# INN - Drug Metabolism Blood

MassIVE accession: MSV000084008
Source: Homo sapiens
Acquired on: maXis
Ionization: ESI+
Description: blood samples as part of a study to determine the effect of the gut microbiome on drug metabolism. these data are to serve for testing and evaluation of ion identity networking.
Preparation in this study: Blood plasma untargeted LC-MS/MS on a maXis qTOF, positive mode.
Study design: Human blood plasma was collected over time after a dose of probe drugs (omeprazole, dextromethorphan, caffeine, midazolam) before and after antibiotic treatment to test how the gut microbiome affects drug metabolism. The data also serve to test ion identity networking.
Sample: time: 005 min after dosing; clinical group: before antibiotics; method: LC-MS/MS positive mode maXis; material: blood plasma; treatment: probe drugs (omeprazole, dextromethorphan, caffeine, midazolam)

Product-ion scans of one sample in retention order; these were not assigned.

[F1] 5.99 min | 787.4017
strong (>30%): 619.491 620.488
medium (5-30%): 184.074 617.463 339.248 621.495 294.204 647.570 521.303 508.687 724.172 286.819
weak (<5%): 300.789 771.576 785.591 361.239 303.071 416.221 570.799 618.483 623.458 171.084

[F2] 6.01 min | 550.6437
strong (>30%): 533.454 273.183 293.097 300.134 534.510 389.304 284.818 535.471 548.360 455.404 203.983 301.186 380.700 530.373 177.152 280.902 408.652 139.839 179.178 235.178 244.157 547.281

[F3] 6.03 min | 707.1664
strong (>30%): 707.169
medium (5-30%): 541.393 642.968 190.901 355.075 372.783 467.728 269.997 381.102 544.384 611.628 366.192 495.877 355.326 360.796 591.750 283.031 408.987 508.725 216.922 420.972 450.816

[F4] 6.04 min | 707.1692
strong (>30%): 707.169
weak (<5%): 223.067 447.122 190.904 297.086 371.100 372.105 476.677 281.050 687.288 298.085 703.494 356.069 369.788 284.046 357.066 641.376 704.553 376.981 519.612 283.047 385.195

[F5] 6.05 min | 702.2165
strong (>30%): 371.102 223.069 355.075 429.081 356.072 663.460 431.086 298.085 299.063
medium (5-30%): 445.122 224.062 373.098 297.085 298.229 372.101 533.441 281.027 341.009 430.088 605.993 281.049 150.040

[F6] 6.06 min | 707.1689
strong (>30%): 707.167
medium (5-30%): 282.057
weak (<5%): 371.095 430.091 703.454 445.124 299.063 669.460 604.616 374.095 224.062 282.820 369.790 581.684 692.463 705.368 420.362 446.125 308.863 357.065 218.916 297.085

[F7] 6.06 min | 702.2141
strong (>30%): 355.071 371.105 372.105 223.064 357.068 285.016 359.029 445.123 559.518 429.079 446.124
medium (5-30%): 341.019 356.073 281.052 297.085 430.092 149.052 373.105 222.983 681.388 223.096 240.098

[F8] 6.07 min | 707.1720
strong (>30%): 707.171
medium (5-30%): 355.066 361.030 190.911 431.081
weak (<5%): 641.410 236.901 218.151 446.118 536.440 429.107 133.106 258.299 284.030 285.015 705.587 386.761 358.038 224.057 357.071 447.119 615.490

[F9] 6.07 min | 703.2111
strong (>30%): 223.066 533.411 355.068 371.103 447.125 224.077 429.107 253.146 532.953 369.762 297.085 436.390 189.921 404.915 503.319 359.028 578.446 354.275 556.280 285.003 371.245 407.252

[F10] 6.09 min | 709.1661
strong (>30%): 707.158 709.172
medium (5-30%): 162.029 696.364 371.153 621.464 538.720 224.052 243.009 673.492 552.880 234.990 330.810 569.772 594.422 296.878 372.984 505.111 673.138 376.202 485.050 571.377

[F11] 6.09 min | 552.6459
strong (>30%): 550.632
medium (5-30%): 384.744 425.770 518.468 549.457 216.153 550.402 515.281 298.347 549.382 413.243 515.449 319.334 534.447 241.021 295.300 487.347 491.455 289.255 299.305 525.727
weak (<5%): 189.113

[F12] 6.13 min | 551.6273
strong (>30%): 549.451 157.989 298.344 298.302 415.118 80.948 265.069 434.989 480.423 196.863 132.989 302.311 517.266 205.105 325.337 533.509 256.879 123.119 240.768 342.022 416.430 534.477

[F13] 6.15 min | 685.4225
strong (>30%): 521.365 119.085 80.950 333.811 429.226 155.147 569.408 343.126 519.246 521.079 584.625 624.620 216.926 600.628 400.738 514.354 683.541 498.856 502.892 259.167 188.906 354.868

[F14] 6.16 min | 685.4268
strong (>30%): 685.436
medium (5-30%): 410.052 216.927 300.806 336.952 563.393 267.134 647.984 80.945 482.685 623.462 188.904 566.938 284.812 539.288 602.333 603.226 353.262 627.330 392.770 683.365 595.460

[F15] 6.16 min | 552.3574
strong (>30%): 550.627
medium (5-30%): 501.465 549.418 321.189 172.980 80.945 346.777 529.338 221.142 375.319 550.539 550.725 256.822 480.731 476.385 214.193 277.251 314.928 531.350 172.909 299.275 251.184

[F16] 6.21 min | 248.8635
strong (>30%): 124.085
medium (5-30%): 125.088 80.949 247.168 126.062 230.142 247.234 233.084

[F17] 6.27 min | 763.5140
strong (>30%): 101.071
medium (5-30%): 184.891 321.249 599.463 427.735 208.876 491.659 452.737 94.966 424.659 116.007 353.794 656.997 425.730 347.025 342.211 603.536 699.334 395.022 525.696 749.964 431.758

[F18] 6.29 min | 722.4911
strong (>30%): 685.436
medium (5-30%): 686.438 663.456 495.270 551.325
weak (<5%): 607.399 664.449 496.273 687.424 190.904 676.685 300.806 218.920 560.510 621.531 386.982 645.417 216.920 561.075 670.647 197.001 225.886

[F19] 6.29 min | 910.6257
strong (>30%): 247.170
medium (5-30%): 124.086 685.431 248.178 578.742 743.401 418.794 687.432 746.015 250.171 539.318 602.486 165.126 477.114 867.315 667.748 686.475 575.618 161.019 245.106 575.377 651.451

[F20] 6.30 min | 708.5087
strong (>30%): 663.454 708.515 664.453 551.329 607.388 495.267
medium (5-30%): 190.904 608.400 552.332 284.823 313.224 379.140 706.400 665.992 195.114 371.199 344.777 488.327 412.759 337.194 339.257 663.382

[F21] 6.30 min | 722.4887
strong (>30%): 685.436
medium (5-30%): 686.435 663.457 607.392
weak (<5%): 664.460 552.324 495.267 685.350 551.324 665.460 691.347 687.437 325.177 315.194 686.509 183.101 426.766 439.195 495.827 496.248 698.113 391.200

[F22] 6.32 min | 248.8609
strong (>30%): 124.086
medium (5-30%): 189.117 80.950 125.089 206.148 148.087 247.167 193.926

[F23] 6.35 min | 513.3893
strong (>30%): 513.393
medium (5-30%): 190.903 211.071 292.781 363.790 174.013 283.267 268.847 392.805 165.166 80.948 82.944 188.082 510.476 121.103 318.788 473.998 400.060 420.782 444.809 109.100 216.918

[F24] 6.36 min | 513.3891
strong (>30%): 513.393
medium (5-30%): 285.014 80.948 140.078 178.064 242.853 483.250 394.466 427.889 474.231 191.906 344.796 472.937 511.278 178.883 98.918 225.878 244.848 356.815 190.898 213.925 311.013

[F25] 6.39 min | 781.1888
strong (>30%): 781.192
medium (5-30%): 371.103 355.067 372.103 301.071 309.132 256.824
weak (<5%): 116.115 535.286 241.096 356.073 613.313 389.122 445.120 447.726 241.300 373.099 604.480 253.198 285.818 614.343 568.807

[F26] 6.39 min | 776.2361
strong (>30%): 371.103 355.068 445.110 360.036 267.004 429.100 300.054
medium (5-30%): 300.977 446.125 184.076 281.051 372.104 225.046 357.067 356.069 430.105 519.131 559.797 445.140 776.240 299.065 447.112

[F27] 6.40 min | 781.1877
strong (>30%): 781.189
medium (5-30%): 357.070 371.101
weak (<5%): 184.073 663.446 306.306 446.121 297.082 341.017 359.071 444.692 505.096 216.919 355.080 122.100 275.922 375.085 445.122 730.156 402.733 495.736 506.111

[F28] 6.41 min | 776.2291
strong (>30%): 371.100 373.103 355.066 356.071 445.114 372.103 223.066 299.066 503.096 225.039
medium (5-30%): 281.054 429.090 278.822 407.329 285.048 357.051 343.015 360.028 343.044 492.733 243.748 469.387

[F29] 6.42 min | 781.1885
strong (>30%): 781.188
medium (5-30%): 342.764 223.067 372.103 357.066 445.125 285.012 186.065 300.059 778.766 412.119 720.575 241.085 621.684 257.961 334.047 282.908 442.793 446.138 453.003 516.467 564.685

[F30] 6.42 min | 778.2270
strong (>30%): 355.073 371.102 299.060 281.046
medium (5-30%): 429.086 505.120 341.022 445.115 356.062 107.968 357.069 356.084 216.104 80.946 400.758 285.013 359.191 765.237 349.062 711.401 359.031 446.708
